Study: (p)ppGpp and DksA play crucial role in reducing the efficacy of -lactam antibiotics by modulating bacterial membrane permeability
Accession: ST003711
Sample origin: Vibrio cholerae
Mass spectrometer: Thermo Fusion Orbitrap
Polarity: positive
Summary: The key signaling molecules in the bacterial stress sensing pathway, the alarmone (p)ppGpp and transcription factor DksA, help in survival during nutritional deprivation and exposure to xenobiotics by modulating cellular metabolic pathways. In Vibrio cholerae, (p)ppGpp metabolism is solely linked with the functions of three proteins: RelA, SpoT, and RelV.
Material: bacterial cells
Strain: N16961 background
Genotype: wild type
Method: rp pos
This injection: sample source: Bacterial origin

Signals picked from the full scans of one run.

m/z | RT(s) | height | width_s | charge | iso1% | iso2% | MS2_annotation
162.9914 | 424 | 7.8e4 | 225 | - | - | - |
377.1456 | 428 | 1.6e5 | 5 | - | - | - | Riboflavin, C17H20N4O6 [M+H]+
340.2595 | 429 | 3.2e5 | 7 | 1 | 21 | - |
362.2414 | 429 | 2.1e5 | 7 | 1 | 24 | - |
360.2131 | 431 | 1.6e6 | 7 | 1 | 18 | 1 | C16H30N3O6+
382.1950 | 431 | 5.4e4 | 7 | - | - | - |
443.7660 | 433 | 4.7e5 | 7 | 2 | 40 | - |
446.2610 | 437 | 1.3e5 | 7 | 1 | 21 | - |
432.2806 | 437 | 8.0e4 | 7 | - | - | - |
79.0214 | 440 | 1.1e5 | 195 | - | - | - |
239.0890 | 447 | 5.9e4 | 11 | - | - | - |
476.3066 | 449 | 8.2e4 | 5 | - | - | - |
490.2695 | 451 | 6.3e4 | 5 | - | - | - | C21H40N5O6S+
87.0806 | 454 | 1.8e5 | 140 | 1 | 8 | - |
241.0682 | 454 | 6.9e4 | 7 | - | - | - |
182.1904 | 460 | 1.2e5 | 7 | 1 | 10 | - |
231.1704 | 460 | 8.6e4 | 9 | - | - | - |
183.0628 | 467 | 8.3e4 | 7 | - | - | - |
564.3589 | 467 | 7.5e4 | 7 | - | - | - |
111.0806 | 468 | 3.0e5 | 16 | 1 | 7 | - | C7H11O+
453.3436 | 468 | 2.2e5 | 5 | 1 | 28 | - | C24H45N4O4+
475.3255 | 468 | 2.1e5 | 5 | 1 | 26 | - |
374.2286 | 468 | 9.1e4 | 9 | - | - | - |
177.1122 | 470 | 7.1e4 | 11 | - | - | - |
199.0941 | 472 | 3.1e5 | 9 | 1 | 8 | - |
175.0358 | 474 | 8.7e4 | 19 | - | - | - | C6H11N2S2+
520.6204 | 474 | 8.6e4 | 5 | 3 | 82 | - |
197.0178 | 474 | 6.1e4 | 12 | - | - | - |
608.3852 | 474 | 6.0e4 | 5 | - | - | - |
558.8022 | 477 | 1.6e5 | 5 | 2 | 45 | - |
487.2190 | 486 | 1.7e6 | 7 | - | - | - | C24H31N4O7+
321.1309 | 488 | 1.9e5 | 9 | - | - | - |
218.2115 | 488 | 1.2e5 | 5 | - | - | - | C12H28NO2+
566.4277 | 488 | 9.1e4 | 5 | - | - | - |
588.4097 | 488 | 8.8e4 | 5 | - | - | - |
288.2534 | 488 | 6.4e4 | 12 | 1 | 12 | - |
79.0214 | 491 | 1.8e5 | 78 | - | - | - |
142.1227 | 491 | 1.2e5 | 16 | - | - | - | C8H16NO+
241.2037 | 491 | 7.1e4 | 9 | - | - | - |
304.2483 | 495 | 7.3e4 | 30 | 1 | 15 | - |
185.1149 | 497 | 8.8e5 | 9 | 1 | 10 | - |
163.1329 | 497 | 4.3e5 | 9 | 1 | 9 | - |
651.7276 | 497 | 1.7e5 | 7 | 2 | 68 | - |
107.0704 | 497 | 7.8e4 | 11 | - | - | - |
223.1304 | 499 | 1.2e5 | 11 | 1 | 13 | - |
103.0755 | 499 | 1.2e5 | 97 | 1 | 7 | - |
469.2771 | 500 | 1.2e5 | 7 | - | - | - |
630.8605 | 500 | 5.5e4 | 11 | 2 | 57 | - |
211.0941 | 502 | 1.9e5 | 7 | - | - | - |
243.0877 | 504 | 1.0e5 | 5 | - | - | - |
265.0697 | 504 | 9.3e4 | 7 | - | - | - |
217.0472 | 506 | 1.3e5 | 7 | - | - | - |
163.0390 | 506 | 8.6e4 | 9 | - | - | - |
197.0785 | 507 | 2.1e5 | 7 | - | - | - |
163.0754 | 509 | 1.2e5 | 7 | - | - | - |
185.0574 | 509 | 7.5e4 | 5 | - | - | - |
787.3926 | 511 | 1.0e5 | 5 | 2 | 75 | - |
83.0857 | 513 | 8.8e4 | 48 | - | - | - |
213.1098 | 522 | 1.4e7 | 9 | 1 | 10 | 1 |
191.1278 | 522 | 7.3e6 | 9 | 1 | 10 | 1 | C9H19O4+
208.1544 | 522 | 1.4e6 | 9 | 1 | 10 | - | C9H22NO4+
73.0286 | 522 | 1.3e6 | 9 | 1 | 4 | - |
135.0652 | 522 | 3.5e5 | 9 | - | - | - |
275.0802 | 522 | 3.0e5 | 9 | 1 | 12 | - |
291.0525 | 522 | 2.1e5 | 7 | - | - | - |
229.0836 | 522 | 1.6e5 | 9 | - | - | - |
759.1833 | 522 | 1.4e5 | 10 | 1 | 31 | 11 |
145.1223 | 522 | 1.0e5 | 11 | - | - | - |
259.1026 | 522 | 9.7e4 | 7 | - | - | - |
139.0754 | 522 | 7.5e4 | 23 | - | - | - |
89.0598 | 522 | 7.1e4 | 12 | - | - | - |
236.1856 | 522 | 6.5e4 | 7 | - | - | - |
101.0962 | 522 | 6.0e4 | 46 | - | - | - |
211.1330 | 523 | 3.9e6 | 7 | 1 | 13 | - | C12H19O3+
233.1150 | 523 | 2.0e6 | 9 | 1 | 13 | - |
423.2354 | 523 | 5.1e5 | 7 | - | - | - |
271.0941 | 525 | 3.3e5 | 10 | 1 | 17 | - |
249.1122 | 525 | 2.1e5 | 9 | 1 | 21 | - | C14H17O4+
266.1387 | 525 | 1.8e5 | 5 | - | - | - | C14H20NO4+
203.1067 | 525 | 8.7e4 | 9 | - | - | - |
257.1359 | 528 | 1.9e5 | 7 | - | - | - |
252.1806 | 528 | 1.1e5 | 10 | - | - | - | C11H26NO5+
235.1541 | 528 | 8.6e4 | 7 | - | - | - |
164.9845 | 530 | 1.9e5 | 269 | - | - | - |
261.1097 | 530 | 7.3e4 | 11 | - | - | - |
219.0991 | 532 | 1.0e5 | 9 | - | - | - |
197.1172 | 532 | 9.0e4 | 9 | - | - | - |
179.1066 | 532 | 8.7e4 | 7 | - | - | - | C11H15O2+
183.0992 | 532 | 8.7e4 | 7 | - | - | - |
237.1096 | 532 | 6.2e4 | 7 | - | - | - |
155.1067 | 532 | 6.0e4 | 44 | - | - | - |
177.0910 | 532 | 5.6e4 | 12 | - | - | - |
117.0911 | 534 | 1.9e5 | 28 | 1 | 8 | - |
246.2428 | 534 | 1.4e5 | 7 | - | - | - | C14H32NO2+
211.1693 | 534 | 1.3e5 | 12 | 1 | 18 | - | C13H23O2+
294.1701 | 534 | 5.8e4 | 9 | - | - | - |
750.1882 | 536 | 1.9e5 | 12 | 1 | 48 | - |
772.1705 | 536 | 5.5e4 | 5 | - | - | - |
193.1587 | 537 | 2.8e5 | 9 | - | - | - |
233.1512 | 537 | 2.2e5 | 9 | 1 | 15 | - |
227.1254 | 537 | 2.1e5 | 7 | - | - | - |
211.1329 | 543 | 1.4e5 | 23 | - | - | - | C12H19O3+
307.0306 | 543 | 1.0e5 | 35 | - | - | - |
167.1067 | 543 | 8.4e4 | 16 | - | - | - |
275.0890 | 543 | 8.1e4 | 7 | - | - | - |
203.1067 | 543 | 7.2e4 | 11 | - | - | - |
307.2815 | 544 | 9.5e4 | 23 | - | - | - |
409.0384 | 544 | 7.1e4 | 26 | 3 | 63 | - |
169.1223 | 546 | 5.6e4 | 39 | - | - | - |
193.1587 | 548 | 3.8e5 | 7 | 1 | 15 | - | C13H21O+
233.1512 | 548 | 2.4e5 | 7 | - | - | - | C13H22NaO2+
279.1591 | 548 | 2.2e5 | 517 | - | - | - | C16H23O4+
301.1410 | 548 | 6.0e4 | 42 | - | - | - |
151.1118 | 548 | 5.7e4 | 49 | - | - | - |
245.0786 | 550 | 9.7e5 | 7 | 1 | 12 | - |
223.0965 | 550 | 3.7e5 | 7 | - | - | - |
177.0547 | 550 | 3.2e5 | 7 | - | - | - |
149.0234 | 550 | 1.3e5 | 7 | - | - | - |
97.1013 | 550 | 8.7e4 | 21 | - | - | - |
279.1202 | 550 | 6.2e4 | 9 | - | - | - |
163.0390 | 550 | 5.4e4 | 7 | - | - | - |
244.1908 | 551 | 1.5e5 | 5 | - | - | - | C13H26NO3+
213.1461 | 551 | 1.3e5 | 7 | - | - | - |
226.1802 | 551 | 6.3e4 | 5 | - | - | - |
268.1544 | 553 | 9.9e5 | 7 | 1 | 15 | - |
273.1098 | 553 | 6.3e5 | 7 | 1 | 15 | - |
274.2013 | 553 | 2.2e5 | 5 | - | - | - | C14H28NO4+
283.2244 | 553 | 2.0e5 | 163 | - | - | - | C15H32NaO3+
191.1067 | 553 | 1.8e5 | 12 | 1 | 11 | - | C12H15O2+
283.1541 | 553 | 1.4e5 | 5 | - | - | - |
195.1016 | 553 | 1.0e5 | 7 | - | - | - |
341.8147 | 553 | 1.0e5 | 51 | - | - | - |
213.0887 | 553 | 8.5e4 | 12 | - | - | - |
209.1148 | 553 | 6.5e4 | 11 | - | - | - |
228.1959 | 555 | 1.7e6 | 7 | 1 | 13 | - | C13H26NO2+
282.2040 | 555 | 8.7e5 | 7 | 1 | 14 | - |
162.0762 | 555 | 6.4e5 | 122 | - | - | - | C6H12NO4+
297.2400 | 555 | 3.6e5 | 163 | - | - | - | C16H34NaO3+
250.1777 | 555 | 3.3e5 | 5 | - | - | - |
482.3242 | 555 | 1.8e5 | 28 | 1 | 26 | - |
301.1046 | 555 | 1.8e5 | 7 | - | - | - |
197.1536 | 555 | 8.6e4 | 18 | - | - | - |
219.1355 | 555 | 8.4e4 | 11 | - | - | - |
296.1493 | 555 | 8.3e4 | 5 | - | - | - |
158.1541 | 557 | 1.6e6 | 7 | 1 | 10 | - | C9H20NO+
255.1592 | 557 | 1.2e6 | 7 | 1 | 14 | - | C14H23O4+
277.1411 | 557 | 1.0e6 | 7 | - | - | - | C14H22NaO4+
272.1857 | 557 | 6.1e5 | 7 | - | - | - | C14H26NO4+
180.1359 | 557 | 3.4e5 | 5 | - | - | - |
247.1304 | 557 | 2.9e5 | 11 | 1 | 14 | - |
242.1751 | 557 | 1.4e5 | 7 | - | - | - | C13H24NO3+
193.1199 | 557 | 1.4e5 | 7 | 1 | 15 | - |
171.1380 | 557 | 1.4e5 | 9 | - | - | - |
253.0835 | 557 | 7.8e4 | 9 | - | - | - |
409.1624 | 558 | 1.7e6 | 5 | 1 | 23 | - |
404.2070 | 558 | 1.7e6 | 5 | 1 | 24 | - | C22H30NO6+
387.1804 | 558 | 9.5e5 | 5 | 1 | 23 | - | C22H27O6+
195.1380 | 558 | 1.7e5 | 11 | - | - | - |
342.0655 | 558 | 1.0e5 | 25 | - | - | - |
261.1460 | 558 | 8.2e4 | 7 | - | - | - |
135.0805 | 558 | 7.9e4 | 7 | - | - | - |
217.1199 | 558 | 7.5e4 | 11 | - | - | - |
548.2492 | 560 | 2.0e5 | 7 | - | - | - |
474.2488 | 560 | 1.1e5 | 7 | - | - | - |
223.1330 | 560 | 6.3e4 | 7 | - | - | - |
353.6398 | 562 | 9.9e5 | 7 | 2 | 38 | - |
706.2719 | 562 | 4.6e5 | 5 | - | - | - |
179.1067 | 562 | 1.4e5 | 7 | - | - | - | C11H15O2+
309.2036 | 562 | 1.1e5 | 152 | - | - | - |
321.1310 | 562 | 1.1e5 | 9 | - | - | - |
177.1274 | 562 | 6.8e4 | 9 | - | - | - |
267.1593 | 562 | 6.5e4 | 7 | - | - | - |
249.1487 | 562 | 6.2e4 | 14 | 1 | 16 | - |
274.2742 | 564 | 3.5e6 | 5 | 1 | 17 | - |
235.1693 | 564 | 2.6e5 | 7 | - | - | - | C15H23O2+
221.1536 | 564 | 1.1e5 | 26 | - | - | - |
223.1693 | 564 | 9.0e4 | 18 | 1 | 14 | - |
289.1410 | 564 | 7.4e4 | 5 | - | - | - |
751.5114 | 565 | 3.5e6 | 5 | - | - | - |
376.2597 | 567 | 6.1e7 | 7 | 1 | 22 | 2 | C21H34N3O3+
393.2862 | 567 | 2.0e7 | 7 | 1 | 22 | 3 |
398.2416 | 567 | 1.9e7 | 7 | 1 | 23 | 3 |
773.4937 | 567 | 1.0e7 | 7 | 1 | 47 | 11 |
768.5381 | 567 | 5.8e6 | 7 | 1 | 46 | - |
395.2330 | 567 | 8.2e5 | 7 | - | - | - |
476.1842 | 567 | 6.2e5 | 7 | 1 | 25 | - |
449.3486 | 567 | 5.5e5 | 9 | 1 | 26 | - |
421.3173 | 567 | 5.2e5 | 9 | 1 | 26 | - |
537.3282 | 567 | 5.2e5 | 9 | 1 | 30 | - |
460.2118 | 567 | 4.7e5 | 7 | 1 | 21 | - |
444.2343 | 567 | 3.1e5 | 7 | - | - | - |
414.2154 | 567 | 2.6e5 | 7 | 1 | 20 | - |
455.3017 | 567 | 2.2e5 | 7 | 1 | 24 | - |
216.6121 | 567 | 2.1e5 | 7 | - | - | - |
463.3278 | 567 | 1.7e5 | 9 | 1 | 30 | - |
207.6068 | 567 | 1.5e5 | 7 | - | - | - |
456.1999 | 567 | 1.5e5 | 7 | - | - | - |
466.2292 | 567 | 1.2e5 | 7 | - | - | - |
290.2690 | 567 | 1.0e5 | 5 | - | - | - |
225.1486 | 567 | 1.0e5 | 21 | - | - | - |
